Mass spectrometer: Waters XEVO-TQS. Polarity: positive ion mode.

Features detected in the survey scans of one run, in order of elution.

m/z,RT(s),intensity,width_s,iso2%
356.521,364,1.8e7,150,-
144.747,364,1.4e7,21,-
798.639,365,1.8e7,227,-
490.245,365,1.5e7,20,-
145.131,365,1.4e7,17,-
516.490,365,1.2e7,9,-
798.319,366,1.2e7,13,-
358.761,367,2.2e7,185,-
359.018,367,2.0e7,175,-
356.713,368,1.9e7,202,-
622.042,368,1.6e7,11,-
269.394,369,2.0e7,226,-
577.812,369,1.4e7,8,-
358.633,370,2.2e7,191,-
357.033,370,1.7e7,164,-
445.821,370,1.2e7,16,-
250.445,370,1.2e7,11,-
666.080,370,1.2e7,12,-
356.649,371,1.8e7,201,-
489.989,371,1.4e7,16,-
610.201,371,1.3e7,5,-
358.697,372,2.4e7,188,-
760.811,372,1.8e7,158,-
542.158,372,1.4e7,15,-
751.018,372,1.4e7,25,-
686.435,372,1.4e7,60,-
542.094,372,1.2e7,7,-
358.953,374,2.0e7,220,-
686.499,374,1.3e7,16,-
750.698,374,1.2e7,11,-
402.163,375,1.5e7,47,-
578.452,376,1.3e7,5,-
446.013,376,1.3e7,7,-
799.791,376,1.3e7,14,-
358.825,377,2.3e7,206,-
358.569,377,2.3e7,200,-
799.535,377,1.4e7,9,-
622.362,377,1.4e7,8,-
516.042,377,1.2e7,9,-
358.890,378,2.1e7,205,-
666.208,378,1.3e7,7,-
445.885,379,1.3e7,19,-
542.222,379,1.3e7,14,-
799.855,379,1.3e7,10,-
356.457,380,1.5e7,111,-
799.407,380,1.5e7,146,-
666.016,380,1.3e7,9,-
145.131,380,1.3e7,15,-
180.535,381,1.6e7,8,-
750.826,382,1.3e7,17,-
800.047,382,1.2e7,10,-
542.286,382,1.2e7,26,-
358.377,383,2.0e7,229,-
356.777,383,1.8e7,159,-
760.747,383,1.8e7,185,-
358.505,384,2.3e7,199,-
799.343,384,1.8e7,199,-
761.067,384,1.6e7,140,-
710.182,384,1.2e7,13,-
358.441,386,2.2e7,216,-
760.683,386,1.9e7,173,-
760.875,386,1.8e7,174,-
387.760,386,1.4e7,19,-
798.319,386,1.3e7,8,-
798.895,387,1.8e7,224,-
750.762,387,1.5e7,25,-
666.208,388,1.5e7,4,-
799.599,388,1.4e7,144,-
339.941,388,1.3e7,9,-
240.522,389,1.4e7,56,-
760.555,390,2.0e7,229,-
402.163,390,1.4e7,10,-
760.939,391,1.8e7,179,-
761.003,391,1.7e7,166,-
401.971,391,1.3e7,17,-
621.914,391,1.3e7,29,-
144.811,391,1.3e7,43,-
356.585,392,1.7e7,151,-
609.625,392,1.2e7,16,-
798.447,393,1.8e7,229,-
402.099,393,1.5e7,32,-
750.698,393,1.4e7,16,-
490.373,393,1.3e7,10,-
609.689,393,1.3e7,19,-
610.137,394,1.4e7,35,-
487.813,394,1.3e7,14,-
268.498,394,1.2e7,8,-
489.925,394,1.2e7,11,-
446.013,396,1.6e7,23,-
357.097,396,1.4e7,9,-
799.663,396,1.2e7,9,-
686.307,398,1.8e7,194,-
610.073,398,1.6e7,25,-
578.388,399,1.4e7,46,-
239.818,400,1.6e7,43,-
609.817,401,1.4e7,14,-
144.875,401,1.2e7,8,-
686.243,402,1.9e7,199,-
798.383,402,1.6e7,152,-
446.077,402,1.3e7,20,-
686.371,403,1.5e7,99,-
446.141,403,1.2e7,13,-
490.373,404,1.4e7,10,-
710.182,404,1.2e7,12,-
459.839,405,1.3e7,16,-
356.457,405,1.2e7,11,-
757.355,407,2.1e7,222,-
358.313,410,1.8e7,184,-
760.491,411,1.9e7,232,-
402.291,411,1.6e7,54,-
402.227,411,1.5e7,36,-
402.035,411,1.4e7,29,-
445.885,411,1.3e7,9,-
750.634,411,1.3e7,21,-
666.272,411,1.3e7,19,-
761.131,412,1.6e7,145,-
761.259,412,1.3e7,32,-
683.362,413,1.6e7,122,-
402.419,413,1.3e7,8,-
305.692,413,1.2e7,5,-
609.881,414,1.3e7,8,-
760.619,415,1.8e7,192,-
666.144,415,1.5e7,37,-
761.195,416,1.5e7,78,-
665.824,416,1.2e7,10,-
267.410,417,2.3e7,188,-
761.323,417,1.2e7,8,-
270.290,418,2.1e7,182,-
402.099,418,1.7e7,29,-
401.907,418,1.3e7,8,-
710.118,419,1.4e7,13,-
799.215,419,1.3e7,5,-
446.205,419,1.3e7,9,-
534.477,419,1.3e7,11,-
709.925,419,1.3e7,12,-
401.843,419,1.2e7,13,-
686.371,420,1.5e7,11,-
533.773,420,1.4e7,15,-
750.570,420,1.3e7,13,-
666.336,424,1.5e7,29,-
683.362,424,1.3e7,9,-
402.419,424,1.3e7,7,-
402.355,425,1.5e7,38,-
798.831,425,1.3e7,14,-
358.249,426,1.4e7,9,-
144.811,429,1.3e7,10,-
751.274,430,1.5e7,12,-
751.210,431,1.5e7,25,-
118.241,431,1.4e7,8,-
178.550,435,2.5e7,182,-
446.269,435,1.3e7,5,-
179.382,436,1.7e7,96,-
326.561,436,1.3e7,9,-
250.381,436,1.3e7,10,-
710.118,436,1.3e7,7,-
402.099,437,1.4e7,14,-
622.490,437,1.3e7,8,-
117.921,438,1.3e7,14,-
490.437,438,1.3e7,14,-
162.097,439,2.2e7,235,-
117.857,439,1.4e7,12,-
402.227,440,1.6e7,25,-
665.760,442,1.5e7,16,-
446.077,443,1.6e7,54,-
750.570,443,1.3e7,15,-
161.584,445,1.4e7,19,-
239.818,445,1.3e7,11,-
445.821,446,1.5e7,7,-
402.419,446,1.2e7,10,-
161.713,447,1.9e7,180,-
446.333,447,1.6e7,13,-
709.990,447,1.5e7,40,-
754.218,447,1.4e7,34,-
490.053,448,1.9e7,233,-
754.282,448,1.3e7,11,-
445.885,448,1.3e7,10,-
753.962,449,1.4e7,8,-
340.133,450,1.3e7,8,-
343.974,451,1.6e7,61,-
445.949,451,1.4e7,29,-
750.954,452,1.9e7,166,-
326.626,452,1.6e7,11,-
754.346,452,1.3e7,8,-
751.338,452,1.3e7,5,-
751.146,453,1.6e7,116,-
751.210,453,1.5e7,61,-
753.898,453,1.2e7,10,-
446.269,454,1.3e7,13,-
180.919,455,1.9e7,9,-
343.590,455,1.4e7,4,-
750.506,455,1.3e7,14,-
344.038,457,1.3e7,19,-
270.290,457,1.3e7,5,-
326.433,458,1.7e7,23,-
343.846,458,1.6e7,75,-
402.035,458,1.4e7,21,-
326.882,458,1.3e7,14,-
180.791,459,1.6e7,9,-
269.394,459,1.6e7,8,-
710.246,459,1.5e7,11,-
